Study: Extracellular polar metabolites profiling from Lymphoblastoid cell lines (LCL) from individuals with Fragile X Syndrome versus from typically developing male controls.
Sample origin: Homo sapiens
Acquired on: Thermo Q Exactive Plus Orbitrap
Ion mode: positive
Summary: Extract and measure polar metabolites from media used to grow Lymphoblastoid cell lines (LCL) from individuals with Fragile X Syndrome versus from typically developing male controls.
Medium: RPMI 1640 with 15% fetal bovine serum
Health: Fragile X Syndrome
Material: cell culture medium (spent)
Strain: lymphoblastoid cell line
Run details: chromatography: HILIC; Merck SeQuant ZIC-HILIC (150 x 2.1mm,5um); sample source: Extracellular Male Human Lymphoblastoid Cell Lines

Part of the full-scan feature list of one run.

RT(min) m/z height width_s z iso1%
8.26 132.102 8.5e5 187 - -
8.26 315.114 8.0e5 18 1 22
8.26 147.068 7.8e5 17 - -
8.26 349.064 5.8e5 13 - -
8.26 130.061 5.0e5 13 - -
8.26 244.022 4.6e5 16 - -
8.26 147.089 4.1e5 13 - -
8.29 84.045 8.0e7 8 - -
8.29 148.079 1.6e7 16 1 1
8.29 171.076 9.1e6 17 1 8
8.29 126.022 1.0e6 16 - -
8.29 80.050 7.1e5 17 - -
8.29 371.046 4.4e5 20 - -
8.29 156.066 4.2e5 16 - -
8.31 130.050 3.1e8 16 1 5
8.31 147.076 2.8e8 17 1 6
8.31 169.058 1.3e7 14 - -
8.31 101.071 7.4e6 17 1 5
8.31 102.055 1.5e6 17 - -
8.31 85.029 6.7e5 17 - -
8.31 79.042 5.5e5 14 - -
8.33 148.073 2.2e6 16 1 6
8.33 131.047 1.2e6 16 - -
8.33 87.056 9.8e5 6 - -
8.33 173.092 8.6e5 14 - -
8.33 84.048 4.9e5 13 - -
8.33 112.039 4.4e5 16 - -
8.36 74.097 1.1e7 50 - -
8.36 146.081 6.7e5 13 - -
8.36 128.071 5.6e5 20 - -
8.38 139.123 9.9e5 204 - -
8.38 177.123 8.0e5 14 - -
8.38 190.118 5.6e5 24 - -
8.38 335.049 4.3e5 14 - -
8.38 132.057 4.1e5 27 - -
8.40 84.045 7.3e7 10 1 5
8.40 88.076 6.5e6 7 - -
8.40 146.092 3.7e6 14 1 12
8.40 152.032 1.7e6 23 - -
8.40 454.109 8.1e5 14 1 25
8.40 116.034 6.9e5 16 - -
8.43 133.061 9.3e6 11 1 5
8.43 87.056 1.3e6 11 - -
8.45 129.066 2.2e6 12 - -
8.45 191.040 9.5e5 24 - -
8.47 74.097 1.1e7 10 - -
8.47 113.107 6.0e6 89 - -
8.50 118.086 1.2e6 65 1 6
8.50 155.043 1.2e6 14 1 5
8.50 250.051 7.8e5 41 - -
8.50 178.058 5.1e5 17 - -
8.52 177.024 1.0e6 12 - -
8.64 249.095 1.3e6 14 1 10
8.67 106.050 8.0e5 7 - -
8.69 227.114 1.5e7 11 1 9
8.69 210.087 6.7e5 11 - -
8.71 156.077 2.7e7 20 1 7
8.71 110.071 9.4e6 20 1 5
8.71 242.077 3.7e6 10 1 9
8.71 175.071 2.5e6 10 1 7
8.71 104.071 1.1e6 9 - -
8.71 192.024 1.0e6 17 - -
8.71 170.042 5.1e5 11 - -
8.71 339.064 5.0e5 14 1 21
8.71 194.084 4.3e5 75 - -
8.71 148.054 4.2e5 11 - -
8.74 88.076 6.9e6 26 - -
8.74 87.092 8.1e5 147 - -
8.76 148.060 6.7e7 14 1 0
8.76 72.081 2.3e6 87 - -
8.76 95.061 4.8e5 63 - -
8.79 84.045 2.0e7 13 1 4
8.79 102.055 6.6e6 11 1 4
8.79 149.064 3.9e6 13 1 2
8.79 317.082 8.0e5 14 - -
8.79 351.033 5.5e5 13 - -
8.81 118.061 6.3e6 14 1 3
8.81 199.044 1.3e6 13 - -
8.81 129.066 1.0e6 12 - -
8.83 74.097 1.3e7 16 - -
8.86 70.066 5.6e5 59 - -
8.88 159.076 7.8e6 14 1 7
8.88 176.103 6.6e6 13 1 8
8.88 198.085 3.8e6 14 1 8
8.88 184.073 3.5e6 13 1 6
8.88 116.071 6.8e5 29 - -
8.91 88.076 6.6e6 15 - -
8.91 113.071 8.2e5 16 - -
8.91 162.076 5.8e5 12 1 8
8.91 214.059 4.7e5 14 - -
8.93 134.045 1.5e6 12 1 6
8.95 164.074 7.8e5 13 1 8
8.98 178.009 5.2e5 13 - -
9.12 88.076 6.0e6 12 - -
9.17 276.119 4.6e5 12 1 13
9.22 123.040 1.8e6 105 1 13
9.25 388.181 4.1e5 22 1 17
9.32 365.105 2.9e6 19 1 13
9.34 130.050 9.6e5 12 - -
9.37 74.097 1.2e7 23 - -
